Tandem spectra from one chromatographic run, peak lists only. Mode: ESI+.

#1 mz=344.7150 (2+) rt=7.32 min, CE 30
{"peaks": [[70.0892, 14], [72.0817, 100], [89.0604, 53], [129.1022, 43], [133.0863, 46], [169.0867, 15], [177.1128, 13], [201.1227, 23], [230.1513, 16], [260.1958, 19]]}

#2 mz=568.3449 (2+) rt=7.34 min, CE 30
{"peaks": [[86.0970, 100], [110.0718, 7], [129.1023, 11], [199.1804, 17], [219.1347, 11], [445.2861, 17], [691.3905, 11], [804.4871, 14], [917.5609, 7], [918.5634, 6]]}

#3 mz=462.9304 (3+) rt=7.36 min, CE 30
{"peaks": [[127.0867, 19], [155.0820, 13], [408.5737, 100], [408.9101, 59], [457.2579, 12], [462.9310, 74], [526.8096, 10], [558.8055, 13], [608.3418, 15], [608.8425, 16]]}

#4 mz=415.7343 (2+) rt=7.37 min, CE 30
{"peaks": [[70.0433, 13], [84.0812, 10], [86.0969, 100], [88.0762, 5], [102.0551, 6], [103.0390, 9], [129.1022, 48], [215.1382, 25], [243.1374, 6], [374.2423, 9]]}

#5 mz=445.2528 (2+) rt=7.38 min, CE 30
{"peaks": [[72.0816, 33], [86.0970, 100], [90.0555, 21], [101.0717, 8], [129.1023, 8], [171.1492, 27], [199.1434, 19], [203.1394, 13], [212.1030, 12], [400.1824, 9]]}

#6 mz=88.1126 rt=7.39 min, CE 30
{"peaks": [[56.0503, 4], [69.0706, 3], [70.0661, 100], [72.0451, 3], [72.9988, 9]]}

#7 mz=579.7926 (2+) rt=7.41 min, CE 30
{"peaks": [[86.0968, 59], [120.0809, 100], [129.1022, 38], [134.0453, 14], [233.1638, 71], [237.1338, 31], [245.0756, 25], [365.2276, 15], [671.2759, 18], [898.4191, 25]]}

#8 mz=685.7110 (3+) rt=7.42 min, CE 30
{"peaks": [[199.1806, 16], [455.1876, 19], [570.8488, 19], [797.4631, 25], [797.9506, 24], [798.4747, 19], [903.4896, 16], [911.9952, 100], [912.4886, 88], [912.9885, 39]]}

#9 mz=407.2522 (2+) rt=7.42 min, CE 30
{"peaks": [[72.0817, 59], [86.0970, 45], [120.0810, 100], [129.1023, 12], [189.1242, 12], [219.1131, 12], [233.1643, 39], [237.1348, 31], [326.1805, 18], [464.2936, 11]]}

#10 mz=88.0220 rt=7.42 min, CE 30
{"peaks": [[56.0506, 4], [68.0503, 2], [69.0706, 7], [70.0661, 100], [72.9987, 8]]}

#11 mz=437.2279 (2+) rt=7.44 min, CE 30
{"peaks": [[86.0970, 100], [87.0557, 23], [129.1025, 43], [132.1017, 58], [200.1390, 43], [235.1109, 23], [284.1246, 26], [387.1347, 24], [518.2260, 25], [646.3259, 23]]}

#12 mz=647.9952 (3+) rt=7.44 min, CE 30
{"peaks": [[136.0764, 100], [147.1125, 64], [175.0895, 58], [183.1494, 43], [357.2477, 99], [743.8384, 50], [744.3389, 32], [744.8206, 29], [906.4072, 33], [1121.5414, 29]]}

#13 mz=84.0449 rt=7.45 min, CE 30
{"peaks": [[55.0551, 3], [56.0502, 20], [56.9659, 1], [84.0453, 100]]}

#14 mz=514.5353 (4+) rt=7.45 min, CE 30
{"peaks": [[199.1806, 27], [570.8488, 21], [571.8202, 54], [628.3619, 40], [628.8701, 30], [684.8970, 100], [685.4084, 86], [685.9056, 30], [686.4000, 16], [911.9976, 19]]}

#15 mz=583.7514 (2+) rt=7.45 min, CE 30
{"peaks": [[86.0968, 100], [129.1023, 23], [136.0759, 91], [165.0544, 28], [182.0822, 39], [187.0714, 22], [229.1180, 22], [262.0723, 30], [312.0505, 22], [551.9165, 37]]}

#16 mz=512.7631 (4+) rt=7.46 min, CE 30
{"peaks": [[288.2011, 62], [425.2658, 71], [518.2755, 100], [554.2975, 66], [554.7682, 55], [562.7856, 80], [563.2798, 56], [625.3354, 91], [646.3525, 72], [783.4072, 87]]}

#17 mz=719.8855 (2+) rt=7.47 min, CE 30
{"peaks": [[185.1640, 62], [213.0874, 37], [216.0984, 22], [288.1175, 100], [798.4136, 60], [799.4145, 22], [1123.6620, 59], [1124.6613, 40], [1151.6576, 22], [1226.6298, 38]]}

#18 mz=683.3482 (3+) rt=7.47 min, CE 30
{"peaks": [[518.2769, 40], [554.2595, 33], [554.7663, 27], [562.7836, 35], [563.2801, 27], [646.3502, 38], [696.3840, 25], [783.4061, 100], [784.4049, 31], [896.4944, 40]]}

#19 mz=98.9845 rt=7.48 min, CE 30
{"peaks": [[55.0551, 2], [58.0298, 1], [70.0662, 1], [71.0498, 2], [72.9213, 1], [81.0706, 1], [83.0861, 1], [98.9844, 100]]}

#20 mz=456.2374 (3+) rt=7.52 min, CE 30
{"peaks": [[120.0810, 100], [121.0847, 9], [129.1023, 13], [166.0868, 9], [173.0918, 4], [191.1176, 11], [226.1537, 5], [244.1292, 6], [561.3071, 5], [642.3039, 4]]}

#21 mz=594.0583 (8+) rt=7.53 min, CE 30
{"peaks": [[403.2289, 33], [424.2196, 35], [442.2347, 33], [532.2760, 34], [543.2754, 35], [585.2499, 100], [628.3766, 34], [716.2858, 36], [722.8798, 48], [723.3744, 41]]}

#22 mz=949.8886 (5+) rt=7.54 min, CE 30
{"peaks": [[403.2276, 29], [819.4388, 30], [826.4240, 35], [977.5233, 38], [1101.5717, 36], [1101.9149, 31], [1170.6144, 34], [1444.7256, 100], [1445.7146, 74], [1446.7560, 29]]}

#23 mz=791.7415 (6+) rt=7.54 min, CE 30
{"peaks": [[403.2277, 38], [714.3594, 40], [722.8726, 100], [723.3706, 73], [773.9017, 41], [789.3672, 51], [828.4282, 37], [907.4664, 45], [916.3659, 50], [1444.7294, 47]]}

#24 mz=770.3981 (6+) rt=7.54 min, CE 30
{"peaks": [[658.8392, 100], [659.3396, 55], [661.3190, 51], [763.9157, 39], [774.1521, 40], [875.4453, 49], [1004.5001, 40], [1170.6157, 39], [1316.6776, 96], [1317.6707, 47]]}

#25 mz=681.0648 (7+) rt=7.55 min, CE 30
{"peaks": [[403.2289, 28], [442.2259, 27], [585.2462, 51], [641.3321, 27], [685.3605, 36], [714.3564, 43], [714.8696, 25], [722.8715, 100], [723.3716, 95], [723.8729, 30]]}

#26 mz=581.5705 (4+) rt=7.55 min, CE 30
{"peaks": [[230.1509, 58], [366.2095, 42], [470.2618, 48], [574.3184, 36], [577.3194, 38], [609.8245, 57], [610.3247, 47], [731.4083, 100], [759.4091, 99], [806.4707, 43]]}

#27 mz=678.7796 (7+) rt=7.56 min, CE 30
{"peaks": [[442.2339, 27], [585.2501, 63], [656.3643, 28], [685.3577, 26], [714.3584, 30], [716.2966, 26], [722.8737, 100], [723.3709, 69], [723.8689, 30], [916.3727, 30]]}

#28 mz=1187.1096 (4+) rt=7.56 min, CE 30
{"peaks": [[1101.9170, 33], [1444.7235, 100], [1445.7135, 70], [1458.7810, 54], [1459.0981, 62], [1459.4154, 55], [1459.7856, 37], [1465.7826, 39], [1466.2645, 36], [1654.8691, 36]]}

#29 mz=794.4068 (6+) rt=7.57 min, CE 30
{"peaks": [[656.3638, 31], [714.3623, 33], [722.8730, 100], [723.3717, 89], [723.8708, 39], [789.3909, 32], [827.9377, 37], [828.4283, 37], [1042.5129, 32], [1444.7239, 39]]}

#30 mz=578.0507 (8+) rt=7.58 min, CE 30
{"peaks": [[387.1462, 39], [418.9815, 34], [531.9617, 45], [549.9661, 79], [585.2546, 59], [658.8430, 100], [659.3405, 53], [826.4265, 40], [1414.0245, 47], [3455.3357, 47]]}

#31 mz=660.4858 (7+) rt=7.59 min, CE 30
{"peaks": [[585.2546, 81], [586.2495, 29], [655.7423, 31], [656.3639, 35], [658.8389, 100], [769.6589, 27], [787.3336, 27], [876.4733, 30], [916.3754, 30], [3923.4543, 28]]}

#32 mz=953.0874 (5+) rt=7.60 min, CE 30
{"peaks": [[823.4351, 34], [826.4272, 33], [913.4588, 38], [1098.5664, 35], [1106.8982, 39], [1170.6171, 35], [1298.6497, 31], [1369.7013, 38], [1444.7241, 100], [1445.7236, 62]]}

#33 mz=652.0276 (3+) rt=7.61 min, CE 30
{"peaks": [[570.8488, 10], [628.3618, 11], [628.8668, 12], [678.3863, 10], [684.8989, 100], [685.4081, 66], [685.9017, 26], [797.4671, 9], [797.9586, 12], [912.4941, 11]]}

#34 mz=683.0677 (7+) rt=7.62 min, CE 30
{"peaks": [[442.2347, 34], [585.2455, 64], [649.8419, 36], [656.3638, 40], [685.3557, 48], [721.3672, 41], [729.8752, 100], [730.3817, 87], [730.8873, 34], [913.4619, 34]]}

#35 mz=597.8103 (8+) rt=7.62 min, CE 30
{"peaks": [[543.2755, 56], [585.2545, 94], [638.3541, 60], [656.3638, 89], [685.3606, 56], [720.4127, 65], [721.3672, 59], [729.8763, 88], [785.4094, 100], [885.8007, 55]]}

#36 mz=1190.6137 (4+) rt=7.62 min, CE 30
{"peaks": [[1101.5726, 39], [1170.6118, 36], [1360.7108, 37], [1458.7313, 100], [1459.7373, 74], [1463.4437, 41], [1463.7623, 60], [1464.0811, 47], [1465.7855, 55], [1466.2629, 49]]}

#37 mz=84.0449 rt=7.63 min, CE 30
{"peaks": [[55.0551, 3], [56.0506, 20], [56.9655, 1], [71.9524, 1], [84.0453, 100]]}

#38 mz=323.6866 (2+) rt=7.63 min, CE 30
{"peaks": [[69.5759, 14], [70.0662, 43], [86.0969, 100], [120.0810, 33], [132.1017, 41], [153.5818, 20], [254.1253, 42], [271.1504, 30], [487.2793, 41], [515.2723, 16]]}

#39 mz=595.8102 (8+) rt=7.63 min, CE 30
{"peaks": [[417.2447, 32], [442.2335, 37], [543.2742, 29], [546.2844, 31], [585.2496, 100], [628.3627, 29], [656.3634, 43], [716.2951, 33], [729.8735, 54], [730.3824, 33]]}

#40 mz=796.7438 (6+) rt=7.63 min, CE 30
{"peaks": [[355.1579, 37], [417.2444, 48], [656.3664, 38], [685.3544, 39], [729.8750, 100], [730.3822, 77], [778.1555, 39], [803.4149, 40], [913.4543, 48], [1170.6143, 47]]}

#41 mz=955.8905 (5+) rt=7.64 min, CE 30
{"peaks": [[803.4037, 35], [830.4203, 40], [1036.8545, 38], [1042.5101, 38], [1106.5792, 38], [1106.8977, 47], [1170.6115, 42], [1369.7017, 55], [1458.7349, 100], [1459.7373, 65]]}

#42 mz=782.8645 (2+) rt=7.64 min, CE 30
{"peaks": [[136.0762, 46], [262.0717, 50], [279.0992, 40], [585.3056, 100], [698.3871, 49], [813.4169, 87], [985.4543, 88], [1170.5365, 86], [1171.5310, 42], [1241.6099, 47]]}

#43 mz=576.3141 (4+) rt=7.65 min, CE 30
{"peaks": [[171.0770, 8], [173.1290, 100], [174.1310, 9], [201.1225, 24], [216.0961, 12], [218.0587, 8], [605.3077, 8], [670.3968, 7], [761.9410, 8], [770.4495, 8]]}

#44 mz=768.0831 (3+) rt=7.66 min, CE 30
{"peaks": [[173.1287, 100], [201.1223, 29], [261.1293, 49], [302.1697, 10], [428.0409, 10], [687.3732, 8], [715.3959, 9], [761.9410, 9], [826.4943, 9], [972.0416, 8]]}

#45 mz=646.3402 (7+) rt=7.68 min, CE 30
{"peaks": [[569.2601, 86], [679.8625, 100], [680.3683, 88], [689.3588, 81], [773.3215, 40], [802.4500, 47], [886.3434, 69], [903.4888, 78], [1032.5291, 63], [1358.7224, 48]]}

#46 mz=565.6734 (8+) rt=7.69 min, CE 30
{"peaks": [[560.3219, 49], [569.2585, 100], [679.8769, 83], [680.3653, 60], [689.3561, 79], [802.4420, 47], [903.4858, 69], [1032.5243, 64], [1033.5331, 35], [1358.7155, 39]]}

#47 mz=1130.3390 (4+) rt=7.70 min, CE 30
{"peaks": [[1358.7120, 100], [1359.7559, 73], [1360.7532, 30], [1383.0697, 22], [1388.0592, 27], [1388.4026, 72], [1388.7461, 99], [1389.0898, 70], [1389.3845, 45], [1389.7284, 29]]}

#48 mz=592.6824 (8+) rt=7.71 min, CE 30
{"peaks": [[519.2877, 44], [569.2582, 99], [648.3346, 33], [776.3833, 42], [787.8959, 100], [788.4003, 89], [788.9035, 41], [905.4468, 61], [1119.5818, 43], [1248.6101, 36]]}

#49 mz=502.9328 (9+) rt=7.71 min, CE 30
{"peaks": [[456.2053, 63], [486.2577, 42], [560.3219, 56], [569.2609, 42], [679.8616, 64], [680.3649, 59], [689.3558, 100], [802.4402, 47], [903.4867, 65], [1032.5258, 74]]}

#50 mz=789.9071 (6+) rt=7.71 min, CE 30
{"peaks": [[776.3829, 27], [787.8959, 100], [788.3995, 83], [886.3688, 74], [887.3641, 30], [905.4451, 49], [917.5065, 28], [934.9911, 28], [1119.5803, 32], [1248.6106, 29]]}

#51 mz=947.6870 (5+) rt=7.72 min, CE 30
{"peaks": [[787.8961, 43], [788.3994, 33], [905.4438, 44], [947.7001, 34], [1095.3248, 33], [1095.5656, 87], [1095.8064, 100], [1096.0817, 89], [1096.3226, 59], [1574.8250, 46]]}

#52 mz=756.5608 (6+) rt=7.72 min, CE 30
{"peaks": [[679.8613, 100], [680.3634, 60], [689.3572, 56], [773.3150, 37], [802.4431, 40], [902.3530, 68], [903.5016, 56], [1032.5304, 61], [1358.7139, 65], [1359.7175, 46]]}

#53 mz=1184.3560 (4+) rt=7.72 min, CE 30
{"peaks": [[1455.0873, 26], [1460.1014, 38], [1460.4189, 84], [1460.7367, 100], [1461.1074, 95], [1461.4253, 65], [1461.7433, 31], [1574.8190, 90], [1575.8258, 69], [1576.8320, 29]]}

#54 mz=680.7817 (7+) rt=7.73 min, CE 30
{"peaks": [[405.6891, 84], [419.6820, 49], [585.2504, 67], [729.8742, 90], [730.3806, 67], [787.8961, 100], [788.4073, 68], [788.9034, 46], [905.4448, 52], [1033.5364, 42]]}

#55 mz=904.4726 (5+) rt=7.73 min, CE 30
{"peaks": [[679.8763, 49], [1032.5250, 60], [1041.5532, 66], [1041.8083, 86], [1042.0635, 74], [1042.2869, 39], [1174.3073, 38], [1174.6508, 37], [1358.7136, 100], [1359.7107, 70]]}

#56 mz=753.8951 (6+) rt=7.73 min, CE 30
{"peaks": [[679.8608, 84], [680.3658, 69], [689.3564, 65], [773.3130, 40], [802.4438, 42], [886.3689, 100], [903.4860, 66], [1032.5258, 72], [1358.7168, 75], [1359.7141, 53]]}

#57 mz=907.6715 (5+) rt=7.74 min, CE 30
{"peaks": [[679.8606, 50], [689.3571, 47], [903.4973, 57], [904.4943, 56], [1032.5250, 61], [1045.5521, 52], [1045.8087, 47], [1046.0653, 46], [1358.7168, 100], [1359.7164, 62]]}

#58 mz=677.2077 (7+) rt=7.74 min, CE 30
{"peaks": [[519.2845, 26], [569.2569, 46], [776.3824, 29], [787.9166, 100], [788.3992, 75], [788.9025, 33], [886.3690, 57], [905.4445, 45], [1119.5797, 33], [1248.6094, 29]]}

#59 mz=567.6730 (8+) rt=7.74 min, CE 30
{"peaks": [[560.3221, 58], [569.2584, 88], [679.8764, 93], [680.3660, 65], [689.3562, 100], [802.4422, 59], [903.4895, 87], [1032.5250, 87], [1033.5280, 47], [1358.7162, 50]]}

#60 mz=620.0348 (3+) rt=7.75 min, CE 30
{"peaks": [[199.1086, 40], [330.2046, 40], [656.9189, 42], [742.9497, 57], [743.4491, 39], [750.9466, 100], [751.4541, 86], [755.9475, 54], [756.4413, 48], [764.9579, 41]]}

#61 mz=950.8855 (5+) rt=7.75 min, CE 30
{"peaks": [[787.8968, 82], [788.3999, 76], [905.4494, 89], [1084.0684, 61], [1099.5681, 77], [1099.8102, 100], [1100.0870, 86], [1100.3292, 67], [1574.8279, 74], [1575.8347, 61]]}

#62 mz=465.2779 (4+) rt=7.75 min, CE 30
{"peaks": [[132.1023, 100], [226.1183, 43], [621.3817, 72], [621.8804, 60], [656.9198, 62], [706.4229, 57], [750.9476, 85], [751.4559, 85], [755.9495, 59], [756.4426, 59]]}

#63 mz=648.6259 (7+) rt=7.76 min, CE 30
{"peaks": [[569.2551, 61], [679.8603, 100], [680.3660, 73], [689.3537, 84], [690.3722, 42], [802.4467, 41], [902.3558, 53], [903.4932, 80], [1032.5225, 75], [1358.7142, 46]]}

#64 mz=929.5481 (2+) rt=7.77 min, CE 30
{"peaks": [[226.1187, 5], [330.1999, 8], [873.0120, 15], [873.5031, 12], [907.5453, 12], [908.0376, 11], [921.0499, 11], [921.5528, 6], [929.5392, 100], [999.6077, 7]]}

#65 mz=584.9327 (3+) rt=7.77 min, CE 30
{"peaks": [[166.0872, 95], [188.0753, 67], [200.0715, 32], [201.1251, 34], [233.0966, 100], [246.0760, 62], [261.0889, 52], [263.1009, 43], [376.1179, 36], [1114.5210, 29]]}

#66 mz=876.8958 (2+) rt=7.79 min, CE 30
{"peaks": [[233.0965, 100], [261.0895, 58], [263.1013, 45], [280.1283, 43], [376.1161, 82], [723.3359, 39], [1002.4877, 36], [1117.4844, 73], [1118.4810, 35], [1374.6221, 44]]}

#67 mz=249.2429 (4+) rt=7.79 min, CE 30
{"peaks": [[140.1437, 100], [141.1469, 7], [161.0965, 6], [302.2790, 11], [358.3426, 21], [358.8449, 8], [464.4178, 22], [465.4248, 6], [576.5474, 16], [603.5602, 6]]}

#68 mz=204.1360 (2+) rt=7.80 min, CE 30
{"peaks": [[84.0811, 34], [86.0969, 17], [103.0548, 7], [120.0810, 100], [121.0844, 8], [129.1022, 31], [132.1014, 4], [147.1124, 11], [243.1695, 11], [260.1950, 19]]}

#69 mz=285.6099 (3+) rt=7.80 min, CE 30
{"peaks": [[86.0968, 6], [120.0810, 11], [140.1437, 100], [141.1464, 9], [302.2791, 7], [358.3425, 5], [464.4175, 28], [465.4230, 10], [576.5454, 11], [603.5627, 15]]}

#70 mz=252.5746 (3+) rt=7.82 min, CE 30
{"peaks": [[57.0708, 8], [58.0660, 100], [98.9844, 19], [140.1439, 55], [197.1173, 6], [308.7924, 20], [309.2928, 6], [365.3139, 17], [477.4440, 20], [478.4434, 7]]}

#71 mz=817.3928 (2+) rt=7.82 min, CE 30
{"peaks": [[129.1023, 30], [148.0597, 31], [216.0990, 100], [245.0762, 44], [263.0888, 87], [1014.5455, 51], [1143.5917, 24], [1244.6471, 38], [1272.6418, 79], [1273.6219, 52]]}

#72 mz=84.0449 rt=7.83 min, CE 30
{"peaks": [[55.0551, 3], [56.0506, 20], [71.9524, 1], [84.0453, 100]]}

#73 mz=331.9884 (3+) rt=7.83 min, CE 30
{"peaks": [[98.9845, 7], [140.1439, 100], [141.1470, 10], [371.8510, 10], [427.9157, 12], [428.4117, 8], [603.5492, 17], [604.5629, 6], [715.6730, 18], [716.6896, 8]]}

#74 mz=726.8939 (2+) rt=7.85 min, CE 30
{"peaks": [[185.1642, 74], [213.0877, 62], [302.1356, 100], [812.4197, 69], [911.5089, 36], [1025.5475, 28], [1123.6655, 98], [1124.6626, 40], [1151.6299, 29], [1240.6295, 38]]}

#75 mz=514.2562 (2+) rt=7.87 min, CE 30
{"peaks": [[72.0817, 27], [86.0969, 100], [110.0718, 33], [120.0660, 89], [217.0812, 75], [235.0939, 29], [381.1481, 29], [563.2546, 32], [581.2735, 41], [680.3346, 36]]}

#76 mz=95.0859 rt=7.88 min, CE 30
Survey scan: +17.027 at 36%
{"peaks": [[55.0551, 17], [67.0552, 68], [95.0862, 100]]}

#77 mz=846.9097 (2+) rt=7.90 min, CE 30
{"peaks": [[129.1028, 100], [337.2242, 16], [355.2352, 15], [1164.5199, 32], [1165.5366, 17], [1251.5428, 18], [1252.5491, 11], [1338.6090, 49], [1339.5841, 29], [1451.6814, 19]]}

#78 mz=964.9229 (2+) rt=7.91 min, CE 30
{"peaks": [[175.0905, 56], [203.1036, 100], [292.1674, 32], [464.2176, 39], [533.2512, 83], [551.2530, 75], [650.3060, 50], [753.3339, 91], [852.4105, 49], [853.4112, 31]]}

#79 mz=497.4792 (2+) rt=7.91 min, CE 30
{"peaks": [[70.0660, 9], [86.0969, 9], [140.1437, 100], [141.1469, 9], [441.4178, 9], [603.5461, 8], [742.6891, 23], [743.6846, 8], [854.8167, 34], [855.8132, 14]]}

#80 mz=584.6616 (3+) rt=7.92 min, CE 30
{"peaks": [[129.1028, 100], [130.0494, 13], [136.0608, 16], [147.0770, 14], [150.0585, 17], [157.1335, 8], [159.0756, 8], [186.1237, 10], [207.0814, 17], [551.9164, 17]]}

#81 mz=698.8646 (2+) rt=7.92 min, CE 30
{"peaks": [[120.0811, 56], [136.0759, 30], [183.1491, 100], [211.1447, 76], [219.1491, 49], [597.8213, 36], [598.3207, 31], [667.3126, 33], [778.3922, 49], [1012.4667, 28]]}

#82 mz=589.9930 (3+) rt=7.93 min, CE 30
{"peaks": [[129.1028, 100], [159.0763, 50], [166.0524, 40], [183.0508, 10], [185.1283, 11], [186.1237, 22], [223.0750, 48], [877.4342, 11], [1203.7054, 14], [1744.0006, 12]]}

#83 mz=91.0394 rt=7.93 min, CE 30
{"peaks": [[59.0307, 22], [65.0399, 4], [70.0662, 9], [72.0816, 100], [73.0466, 10], [77.0409, 8]]}

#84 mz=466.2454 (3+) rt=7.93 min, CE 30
{"peaks": [[120.0810, 100], [136.0759, 14], [175.1071, 21], [183.1490, 45], [185.0925, 17], [211.1452, 17], [524.2843, 14], [597.8074, 14], [667.3126, 25], [1012.4667, 15]]}

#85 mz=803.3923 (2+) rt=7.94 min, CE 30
{"peaks": [[129.1029, 100], [337.2242, 20], [355.2360, 14], [1077.4961, 36], [1078.4996, 17], [1164.5199, 17], [1251.5455, 55], [1252.5537, 31], [1364.6312, 18], [1365.6310, 13]]}

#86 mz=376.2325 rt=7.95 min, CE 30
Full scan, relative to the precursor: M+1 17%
{"peaks": [[71.1055, 100], [72.0817, 59], [88.0762, 72], [129.8274, 37], [150.9112, 37], [169.0869, 59], [323.0179, 41]]}

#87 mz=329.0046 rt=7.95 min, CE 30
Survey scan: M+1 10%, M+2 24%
{"peaks": [[98.9843, 100], [174.9927, 8], [176.9902, 4]]}

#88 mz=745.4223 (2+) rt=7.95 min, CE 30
{"peaks": [[110.0718, 36], [129.1023, 31], [171.1129, 44], [199.1089, 73], [226.1182, 32], [233.1498, 48], [330.1999, 100], [648.3834, 31], [1132.6522, 83], [1133.6572, 49]]}

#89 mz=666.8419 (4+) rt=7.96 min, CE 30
{"peaks": [[187.0717, 26], [217.0820, 21], [227.0659, 82], [245.0757, 26], [288.1172, 25], [316.1149, 100], [387.1512, 34], [982.0289, 23], [1090.0813, 26], [1090.5592, 29]]}

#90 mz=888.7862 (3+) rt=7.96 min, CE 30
{"peaks": [[227.0663, 36], [245.0761, 16], [288.1177, 24], [316.1153, 100], [317.1151, 12], [387.1528, 47], [1016.5414, 13], [1017.0325, 10], [1090.0833, 11], [1090.5662, 11]]}

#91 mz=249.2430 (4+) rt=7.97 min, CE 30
{"peaks": [[140.1439, 100], [141.1471, 9], [302.2800, 12], [358.3430, 21], [358.8449, 8], [464.4178, 27], [465.4254, 8], [490.4367, 6], [576.5477, 15], [603.5618, 8]]}

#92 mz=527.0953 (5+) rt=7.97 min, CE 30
{"peaks": [[399.2357, 30], [621.3538, 38], [621.6888, 42], [629.3298, 30], [657.3192, 100], [658.3260, 33], [695.8906, 22], [696.3994, 26], [795.4615, 35], [795.9462, 37]]}

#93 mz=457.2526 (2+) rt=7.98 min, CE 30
{"peaks": [[70.0661, 57], [72.0816, 16], [86.0969, 100], [148.0596, 25], [171.1131, 18], [185.1640, 65], [213.1584, 36], [242.1516, 19], [346.1615, 10], [356.1907, 15]]}

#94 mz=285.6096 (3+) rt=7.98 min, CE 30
{"peaks": [[140.1438, 100], [141.1471, 8], [165.0905, 12], [251.1281, 10], [269.1373, 8], [302.2792, 8], [464.4177, 28], [465.4245, 6], [576.5455, 9], [603.5631, 12]]}

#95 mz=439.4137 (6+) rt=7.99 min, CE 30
{"peaks": [[242.1977, 45], [270.1915, 58], [399.2353, 76], [466.5217, 48], [500.2837, 40], [528.2798, 100], [657.3204, 72], [695.8915, 61], [696.3939, 49], [795.4618, 44]]}

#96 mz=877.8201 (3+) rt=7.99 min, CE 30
{"peaks": [[830.1105, 9], [835.1272, 29], [835.4677, 40], [835.7882, 28], [836.1324, 15], [872.1581, 29], [872.4757, 35], [872.8176, 27], [873.1595, 15], [877.8279, 100]]}

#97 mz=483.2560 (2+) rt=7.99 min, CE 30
{"peaks": [[72.0816, 22], [86.0969, 36], [132.1013, 19], [136.0757, 100], [223.1071, 14], [247.1300, 17], [521.2484, 21], [671.3525, 17], [691.3926, 16], [802.4514, 22]]}

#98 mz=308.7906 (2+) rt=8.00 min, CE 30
{"peaks": [[57.0708, 44], [58.0662, 92], [140.1436, 100], [179.0492, 8], [226.1795, 12], [365.3138, 55], [366.3160, 9], [477.4429, 19], [504.4525, 30], [505.4514, 7]]}

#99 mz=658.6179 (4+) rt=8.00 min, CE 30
{"peaks": [[654.3587, 45], [658.6196, 100], [695.8950, 51], [759.9288, 46], [760.4461, 41], [795.4624, 98], [795.9553, 76], [796.4640, 37], [931.5354, 48], [932.0400, 37]]}

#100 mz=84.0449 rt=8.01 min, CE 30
{"peaks": [[55.0552, 2], [56.0506, 20], [56.9655, 1], [71.9524, 1], [84.0453, 100]]}

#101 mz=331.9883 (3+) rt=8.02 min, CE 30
{"peaks": [[140.1439, 100], [141.1470, 8], [371.8508, 12], [372.3478, 5], [427.9150, 14], [428.4108, 8], [603.5617, 17], [604.5607, 7], [715.6895, 19], [716.6891, 9]]}

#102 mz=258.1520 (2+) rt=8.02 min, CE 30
{"peaks": [[86.0969, 12], [110.0719, 18], [113.0602, 7], [120.0810, 100], [121.0842, 8], [166.0605, 13], [220.1071, 7], [237.1342, 29], [269.1620, 19], [368.2327, 8]]}

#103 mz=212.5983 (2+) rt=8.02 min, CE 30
{"peaks": [[70.0661, 26], [88.0762, 21], [101.0716, 20], [103.0546, 16], [107.0501, 11], [131.0493, 29], [150.5896, 100], [151.0905, 18], [173.5911, 9], [198.1235, 31]]}

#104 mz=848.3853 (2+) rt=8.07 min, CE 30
{"peaks": [[136.0762, 36], [262.0719, 40], [279.0993, 42], [716.3372, 100], [717.3375, 35], [829.4291, 39], [944.4437, 74], [1116.4943, 60], [1301.5841, 52], [1372.6459, 42]]}

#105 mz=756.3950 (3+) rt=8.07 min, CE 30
{"peaks": [[157.1342, 45], [185.1288, 100], [198.1243, 15], [216.1354, 62], [219.1502, 15], [239.1489, 16], [248.1623, 20], [276.1341, 34], [284.1964, 33], [335.1931, 17]]}

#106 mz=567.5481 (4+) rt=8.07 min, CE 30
{"peaks": [[157.1334, 46], [165.1026, 30], [171.1130, 29], [185.1289, 70], [216.1354, 100], [219.1500, 41], [240.1341, 29], [248.1617, 39], [276.1351, 59], [335.1955, 30]]}

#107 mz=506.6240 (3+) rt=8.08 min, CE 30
{"peaks": [[129.1022, 73], [130.0645, 28], [132.0814, 35], [159.0926, 100], [170.0606, 68], [226.1536, 67], [315.2009, 35], [989.5791, 19], [1017.5579, 18], [1018.5746, 18]]}

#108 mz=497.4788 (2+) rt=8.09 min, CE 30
{"peaks": [[140.1438, 100], [141.1471, 8], [441.4157, 7], [497.4759, 9], [603.5482, 7], [715.6716, 10], [742.6890, 22], [743.6892, 10], [854.8147, 32], [855.8117, 14]]}

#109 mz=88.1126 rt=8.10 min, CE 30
{"peaks": [[56.0506, 3], [60.0817, 2], [68.0503, 3], [69.0706, 3], [70.0661, 100], [72.0451, 3], [72.9987, 10]]}

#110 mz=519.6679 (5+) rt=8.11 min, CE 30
{"peaks": [[178.3648, 82], [204.6886, 77], [247.3811, 85], [276.1734, 87], [392.2020, 77], [470.8426, 81], [638.3848, 88], [705.3757, 86], [1228.6439, 100], [1332.8236, 93]]}

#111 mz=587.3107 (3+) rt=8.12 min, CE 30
{"peaks": [[129.1023, 60], [290.0991, 72], [518.3015, 67], [614.3343, 54], [760.4472, 54], [824.4474, 48], [889.4881, 82], [1017.5886, 100], [1018.5746, 47], [1116.6415, 52]]}

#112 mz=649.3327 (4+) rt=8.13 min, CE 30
{"peaks": [[266.1635, 99], [276.1691, 72], [301.1808, 61], [317.2165, 100], [336.1287, 92], [464.2840, 65], [793.4243, 84], [855.4483, 64], [997.4796, 64], [1026.9817, 66]]}

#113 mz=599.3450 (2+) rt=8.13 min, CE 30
{"peaks": [[84.0817, 33], [86.0968, 18], [129.1021, 100], [209.0908, 32], [226.1184, 19], [239.1518, 20], [240.1331, 33], [243.1446, 19], [260.1991, 24], [339.2014, 22]]}

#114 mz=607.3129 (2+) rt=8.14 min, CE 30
{"peaks": [[84.0812, 19], [87.0558, 10], [120.0809, 37], [129.1023, 11], [136.0759, 100], [166.0869, 16], [216.0991, 9], [542.3281, 10], [885.4761, 14], [997.5396, 9]]}

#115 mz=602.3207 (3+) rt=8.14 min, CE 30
{"peaks": [[129.1029, 100], [226.1537, 32], [231.1476, 12], [240.1342, 16], [277.1161, 12], [298.1403, 9], [315.1682, 40], [520.2440, 25], [685.3948, 9], [1060.5586, 9]]}

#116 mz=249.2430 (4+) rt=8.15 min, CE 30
{"peaks": [[140.1439, 100], [141.1471, 10], [302.2794, 13], [358.3430, 18], [358.8460, 8], [464.4178, 28], [465.4252, 7], [576.5471, 14], [577.5460, 6], [603.5623, 6]]}

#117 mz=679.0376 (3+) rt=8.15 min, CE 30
{"peaks": [[183.1498, 25], [211.1452, 20], [217.1183, 100], [433.2108, 16], [667.3124, 16], [754.4171, 14], [778.3833, 27], [794.4427, 18], [847.4133, 15], [865.4304, 19]]}

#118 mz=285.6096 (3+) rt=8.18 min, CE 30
{"peaks": [[140.1438, 100], [141.1467, 9], [165.0906, 11], [251.1270, 10], [302.2794, 6], [464.4185, 29], [465.4153, 7], [576.5474, 11], [603.5504, 13], [604.5599, 6]]}

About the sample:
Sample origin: Homo sapiens
Mass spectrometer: Agilent 6545 QTOF
Extract: 80% methanol
Strain: MDA-MB-231
Genotype: KDM2B knockdown (shKDM2B)
Material: breast cancer cells
Sample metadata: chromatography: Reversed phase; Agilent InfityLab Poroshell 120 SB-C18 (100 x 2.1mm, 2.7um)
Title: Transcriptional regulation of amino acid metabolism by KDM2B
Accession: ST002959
